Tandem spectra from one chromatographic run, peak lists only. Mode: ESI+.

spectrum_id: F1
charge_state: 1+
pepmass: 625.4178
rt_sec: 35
mass: [74.0971,147.1859,183.1623,185.1594]
y: [1.00,0.09,0.24,0.33]

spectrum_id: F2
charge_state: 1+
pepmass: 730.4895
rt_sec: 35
mass: [74.0971,147.1857,183.1624,185.1594,292.2285]
y: [1.00,0.14,0.90,0.17,0.04]

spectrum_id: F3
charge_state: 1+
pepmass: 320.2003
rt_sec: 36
mass: [57.0706,74.0971,183.1131,247.1099,303.3325]
y: [0.10,1.00,0.17,0.04,0.06]

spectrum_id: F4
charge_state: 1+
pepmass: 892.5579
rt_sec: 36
mass: [74.0971,147.1859,183.1624,185.1592,292.2273,401.2938,403.2920]
y: [0.68,0.13,1.00,0.13,0.09,0.25,0.16]

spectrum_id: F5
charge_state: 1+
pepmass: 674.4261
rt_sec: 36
mass: [74.0971,147.1854,183.1624,185.1587,224.8720]
y: [1.00,0.12,0.76,0.15,0.04]

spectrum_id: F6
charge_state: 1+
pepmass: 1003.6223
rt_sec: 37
mass: [74.0970,147.1858,183.1623,184.1656,185.1600,303.3106,303.3509,364.7314,385.4521,401.2940,403.2921,497.4821,989.9627]
y: [0.58,0.15,1.00,0.07,0.20,0.10,0.10,0.06,0.05,0.24,0.28,0.05,0.05]

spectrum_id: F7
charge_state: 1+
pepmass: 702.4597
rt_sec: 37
mass: [55.0454,74.0971,147.1853,163.1877,183.1625,185.1589,277.0852,341.4245]
y: [0.05,1.00,0.16,0.06,0.96,0.21,0.05,0.06]

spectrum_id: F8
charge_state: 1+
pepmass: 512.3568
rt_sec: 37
mass: [74.0970,147.1858,183.1627,185.1593]
y: [1.00,0.07,0.25,0.10]

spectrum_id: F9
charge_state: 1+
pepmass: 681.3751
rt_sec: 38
mass: [74.0970,96.0789,132.0552,134.0523,173.9580,183.1624,185.1594,205.1443,207.1420,241.1205,243.1178,293.0596,352.1848,469.1549]
y: [0.87,0.08,1.00,0.60,0.06,0.24,0.13,0.18,0.08,0.11,0.14,0.09,0.14,0.15]

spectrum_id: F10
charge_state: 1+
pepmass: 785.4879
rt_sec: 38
mass: [63.0447,74.0970,147.1856,183.1624,185.1594,192.7869,292.2292,401.2969,403.2902]
y: [0.04,0.98,0.17,1.00,0.31,0.05,0.09,0.09,0.12]

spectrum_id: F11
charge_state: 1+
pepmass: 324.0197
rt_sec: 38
mass: [191.0816,282.9932,301.0038]
y: [0.29,0.12,1.00]

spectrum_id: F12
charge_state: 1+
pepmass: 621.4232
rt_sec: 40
mass: [74.0971,147.1857,183.1624,185.1593]
y: [1.00,0.09,0.54,0.12]

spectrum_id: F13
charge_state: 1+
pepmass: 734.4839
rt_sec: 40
mass: [74.0970,147.1855,183.1624,185.1592]
y: [1.00,0.13,0.53,0.56]

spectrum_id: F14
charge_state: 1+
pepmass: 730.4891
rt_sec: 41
mass: [74.0971,147.1857,183.1623,185.1594,292.2288]
y: [1.00,0.13,0.82,0.16,0.04]

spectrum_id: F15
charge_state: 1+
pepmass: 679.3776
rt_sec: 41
mass: [74.0970,96.0785,132.0551,134.0517,147.1854,183.1627,184.1647,185.1597,205.1433,234.0176,241.1209,243.1177,352.1837,499.0594,657.5970]
y: [0.65,0.11,1.00,0.22,0.11,0.28,0.05,0.08,0.13,0.05,0.11,0.06,0.07,0.05,0.05]

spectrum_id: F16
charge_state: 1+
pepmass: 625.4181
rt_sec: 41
mass: [74.0971,75.1004,147.1854,183.1628,185.1593]
y: [1.00,0.05,0.08,0.25,0.32]

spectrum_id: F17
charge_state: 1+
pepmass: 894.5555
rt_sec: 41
mass: [74.0970,147.1858,183.1623,185.1595,292.2273,401.2937,403.2913]
y: [0.93,0.18,1.00,0.29,0.06,0.14,0.23]

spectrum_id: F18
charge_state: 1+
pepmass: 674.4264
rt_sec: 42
mass: [74.0970,147.1856,183.1621,185.1596,292.2272,525.6663]
y: [1.00,0.15,0.76,0.15,0.05,0.04]

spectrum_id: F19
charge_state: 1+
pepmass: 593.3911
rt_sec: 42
mass: [74.0971,147.1856,183.1625,185.1589,303.3170,444.0735]
y: [1.00,0.07,0.53,0.14,0.08,0.08]

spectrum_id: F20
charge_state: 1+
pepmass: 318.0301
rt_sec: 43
mass: [174.9352,202.9305,220.0642,220.9415,238.9521,241.0265,258.0537,259.0365,277.0045,282.0534,300.0639,301.0033,318.0297]
y: [0.05,0.06,0.05,0.27,0.08,0.06,0.15,0.04,0.16,0.06,1.00,0.04,0.15]

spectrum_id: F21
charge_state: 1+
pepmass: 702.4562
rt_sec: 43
mass: [74.0971,147.1856,183.1623,185.1593,221.8567,292.2325,303.3274,380.1530]
y: [1.00,0.14,0.98,0.18,0.10,0.04,0.05,0.04]

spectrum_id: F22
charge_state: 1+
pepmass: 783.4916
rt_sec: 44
mass: [66.9649,74.0971,119.0501,147.1855,169.9054,183.1622,185.1593,292.2282,395.0611,401.2932,776.7863]
y: [0.04,0.88,0.05,0.07,0.06,1.00,0.16,0.09,0.05,0.11,0.05]

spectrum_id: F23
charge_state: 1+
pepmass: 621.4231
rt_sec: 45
mass: [74.0971,147.1857,183.1624,185.1594]
y: [1.00,0.09,0.49,0.11]

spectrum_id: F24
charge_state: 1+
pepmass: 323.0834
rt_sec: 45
mass: [70.0657,116.9659,119.9752,143.9772,168.0140,186.0241,195.0250,211.0193,213.0348,229.0297,237.0721,252.9902,255.0818,280.0764,282.0027,300.0622,303.3088,303.3443]
y: [0.06,0.04,0.04,0.15,0.10,0.98,0.07,0.08,0.26,0.12,0.32,0.07,1.00,0.14,0.05,0.07,0.08,0.10]

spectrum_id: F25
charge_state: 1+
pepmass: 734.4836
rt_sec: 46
mass: [74.0971,147.1856,183.1624,185.1594]
y: [1.00,0.14,0.53,0.51]

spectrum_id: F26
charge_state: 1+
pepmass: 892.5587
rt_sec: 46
mass: [74.0970,147.1855,183.1623,185.1596,292.2280,401.2940,403.2890]
y: [0.71,0.16,1.00,0.16,0.08,0.24,0.13]

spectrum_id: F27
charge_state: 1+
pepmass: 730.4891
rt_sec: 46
mass: [74.0970,147.1856,183.1624,185.1593,292.2287]
y: [1.00,0.14,0.87,0.19,0.05]

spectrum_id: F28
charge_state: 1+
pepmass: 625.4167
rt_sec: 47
mass: [74.0971,147.1853,183.1625,185.1593]
y: [1.00,0.08,0.25,0.35]

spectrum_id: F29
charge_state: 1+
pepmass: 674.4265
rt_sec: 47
mass: [74.0971,147.1854,183.1623,185.1592,292.2285,303.3250]
y: [1.00,0.12,0.89,0.18,0.06,0.05]

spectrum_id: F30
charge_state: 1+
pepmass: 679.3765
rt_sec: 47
mass: [74.0970,96.0789,132.0552,134.0522,147.1854,183.1624,185.1589,205.1447,241.1219,243.1179,245.9657,303.3376,350.1867,352.1846]
y: [0.76,0.11,1.00,0.23,0.05,0.22,0.11,0.18,0.16,0.08,0.04,0.04,0.10,0.09]

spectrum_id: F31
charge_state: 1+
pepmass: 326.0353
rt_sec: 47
mass: [165.1024,177.9719,187.9561,205.9667,285.0088,303.0193]
y: [0.07,0.04,0.13,0.17,0.11,1.00]

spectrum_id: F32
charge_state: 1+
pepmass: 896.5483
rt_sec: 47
mass: [74.0971,147.1855,183.1624,185.1595,292.2275,294.2259,401.2929,403.2907,405.2899]
y: [0.95,0.23,1.00,0.61,0.06,0.06,0.07,0.23,0.14]

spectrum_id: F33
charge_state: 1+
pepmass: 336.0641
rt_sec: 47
mass: [165.1023,193.0975,251.0478,265.0271,267.0429,269.0582,283.0378,285.0531,295.0377,313.0481]
y: [0.31,0.07,0.37,0.09,0.16,1.00,0.07,0.09,0.27,0.48]

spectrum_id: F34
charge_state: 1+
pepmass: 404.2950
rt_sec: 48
mass: [74.0971,75.1003,183.1624,184.1659,321.0569,376.1347]
y: [1.00,0.27,0.05,0.04,0.10,0.34]

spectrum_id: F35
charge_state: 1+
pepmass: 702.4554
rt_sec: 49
mass: [74.0971,147.1854,183.1623,185.1588,292.2266,294.2242,303.3231]
y: [1.00,0.11,0.82,0.16,0.05,0.04,0.06]

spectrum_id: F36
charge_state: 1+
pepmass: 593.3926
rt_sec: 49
mass: [51.8965,74.0970,95.8743,98.9579,104.9127,147.1856,155.1305,183.1627,185.1591,433.7445]
y: [0.05,1.00,0.05,0.05,0.06,0.12,0.05,0.47,0.10,0.06]

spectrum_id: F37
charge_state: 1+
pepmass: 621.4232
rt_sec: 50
mass: [74.0971,147.1856,183.1624,185.1594]
y: [1.00,0.10,0.50,0.11]

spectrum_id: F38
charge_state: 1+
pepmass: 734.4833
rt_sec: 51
mass: [74.0970,147.1855,183.1624,185.1592]
y: [1.00,0.13,0.51,0.49]

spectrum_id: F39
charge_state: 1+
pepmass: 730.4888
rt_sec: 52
mass: [74.0970,147.1856,183.1623,185.1592,292.2280]
y: [1.00,0.14,0.91,0.17,0.05]

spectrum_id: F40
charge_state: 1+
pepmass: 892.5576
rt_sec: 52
mass: [74.0970,147.1857,183.1623,185.1591,292.2265,303.3219,401.2945,403.2903]
y: [0.68,0.16,1.00,0.13,0.06,0.05,0.22,0.13]

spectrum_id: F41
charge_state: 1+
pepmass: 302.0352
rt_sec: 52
mass: [125.1075,225.0322,233.0139,243.0425,261.0083,279.0192,297.0297,302.0348]
y: [0.08,0.08,0.15,1.00,0.07,1.00,0.19,0.05]

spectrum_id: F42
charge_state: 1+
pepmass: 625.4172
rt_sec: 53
mass: [74.0970,147.1856,183.1624,185.1591]
y: [1.00,0.10,0.25,0.37]

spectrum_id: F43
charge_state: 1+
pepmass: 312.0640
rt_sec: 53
mass: [74.0970,117.9588,156.9695,170.9849,184.9643,186.9803,188.9958,202.9750,204.9905,213.0322,227.0477,241.0270,243.0425,245.0582,261.0533,271.0375,289.0481,312.0635]
y: [0.04,0.06,0.10,0.06,0.05,0.08,0.17,0.07,0.20,0.06,0.33,0.08,0.35,1.00,0.23,0.16,0.75,0.05]

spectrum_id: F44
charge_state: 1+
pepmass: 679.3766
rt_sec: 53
mass: [74.0971,96.0784,116.1436,132.0552,134.0521,183.1627,185.1592,205.1434,221.0984,241.1207,243.1172,350.1880,352.1817,383.9528]
y: [0.58,0.08,0.04,1.00,0.16,0.25,0.08,0.15,0.15,0.15,0.06,0.05,0.10,0.04]

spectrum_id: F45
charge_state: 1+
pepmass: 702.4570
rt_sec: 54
mass: [74.0971,147.1854,183.1624,185.1589,303.3353]
y: [1.00,0.11,0.82,0.17,0.07]

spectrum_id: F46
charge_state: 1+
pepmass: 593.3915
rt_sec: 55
mass: [65.0653,74.0970,90.0412,147.1852,183.1627,185.1587,275.9300,377.8089]
y: [0.05,1.00,0.05,0.14,0.55,0.14,0.05,0.05]

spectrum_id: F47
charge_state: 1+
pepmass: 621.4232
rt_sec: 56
mass: [74.0970,147.1856,183.1624,185.1594]
y: [1.00,0.09,0.50,0.13]

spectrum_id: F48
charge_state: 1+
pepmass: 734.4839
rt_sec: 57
mass: [74.0970,147.1855,183.1623,184.1653,185.1594]
y: [1.00,0.14,0.50,0.04,0.45]

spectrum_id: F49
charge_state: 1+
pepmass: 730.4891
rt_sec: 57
mass: [74.0971,147.1858,183.1624,185.1593,292.2281]
y: [1.00,0.14,0.87,0.16,0.04]

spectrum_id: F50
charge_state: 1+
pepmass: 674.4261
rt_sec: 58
mass: [74.0971,147.1857,183.1623,185.1586,303.3418]
y: [1.00,0.12,0.95,0.16,0.10]

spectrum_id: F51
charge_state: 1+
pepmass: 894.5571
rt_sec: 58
mass: [74.0971,147.1858,183.1624,185.1591,292.2267,294.2234,401.2942,403.2917,405.2856]
y: [0.81,0.18,1.00,0.36,0.08,0.04,0.17,0.26,0.06]

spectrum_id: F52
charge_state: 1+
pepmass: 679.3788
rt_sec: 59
mass: [74.0970,96.0786,132.0552,134.0524,147.1854,183.1624,185.1596,196.7692,205.1443,221.1863,241.1201,243.1190,286.7077,350.1867,352.1833,581.1590]
y: [0.62,0.08,1.00,0.20,0.06,0.23,0.09,0.04,0.14,0.15,0.14,0.06,0.05,0.10,0.06,0.05]

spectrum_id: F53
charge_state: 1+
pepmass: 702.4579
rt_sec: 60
mass: [74.0971,147.1855,177.8750,183.1621,185.1588,292.2268,298.1161,341.7737,509.1816,550.1281,583.0558,589.1620,624.6960,652.4063]
y: [1.00,0.14,0.05,0.81,0.18,0.07,0.12,0.05,0.05,0.05,0.06,0.05,0.05,0.05]

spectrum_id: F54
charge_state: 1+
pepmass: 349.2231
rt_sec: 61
mass: [74.0970,107.0494,159.9611,160.0754,177.9719,186.9715,204.9821,214.9675,232.9406,232.9765,242.9617,259.9642,260.9723,283.9879,331.0374]
y: [0.42,0.38,0.06,0.05,0.19,0.07,0.05,0.12,0.05,0.08,0.95,0.13,1.00,0.06,0.48]

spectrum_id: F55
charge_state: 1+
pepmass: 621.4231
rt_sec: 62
mass: [74.0970,147.1856,183.1623,185.1593]
y: [1.00,0.09,0.52,0.11]

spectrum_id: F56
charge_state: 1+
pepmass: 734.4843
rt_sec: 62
mass: [74.0970,147.1859,183.1624,185.1593,294.2249]
y: [1.00,0.13,0.49,0.53,0.05]

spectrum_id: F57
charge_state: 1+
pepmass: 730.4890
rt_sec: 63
mass: [74.0971,147.1856,183.1623,185.1594]
y: [1.00,0.15,0.85,0.18]

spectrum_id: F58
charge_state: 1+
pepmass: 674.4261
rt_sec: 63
mass: [74.0970,127.0497,147.1850,183.1623,185.1595,220.8515,222.7719,277.7196,499.7174]
y: [1.00,0.06,0.15,0.80,0.09,0.17,0.06,0.06,0.06]

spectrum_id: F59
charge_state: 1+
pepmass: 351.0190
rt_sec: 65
mass: [70.0657,107.0495,209.0008,261.9801,315.0422,333.0529,351.0192]
y: [0.05,0.16,0.11,0.19,0.05,1.00,0.99]

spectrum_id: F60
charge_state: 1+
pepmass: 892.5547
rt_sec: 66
mass: [74.0971,147.1858,183.1624,185.1592,292.2275,303.3292,401.2939,403.2928]
y: [0.79,0.16,1.00,0.16,0.08,0.06,0.22,0.13]

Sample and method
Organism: Bacillus subtilis
Study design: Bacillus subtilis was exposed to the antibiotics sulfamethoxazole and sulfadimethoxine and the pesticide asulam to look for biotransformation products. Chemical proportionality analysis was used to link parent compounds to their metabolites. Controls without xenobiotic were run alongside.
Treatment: untreated control
Study: ChemProp2-Xenobiotic Metabolism
Accession: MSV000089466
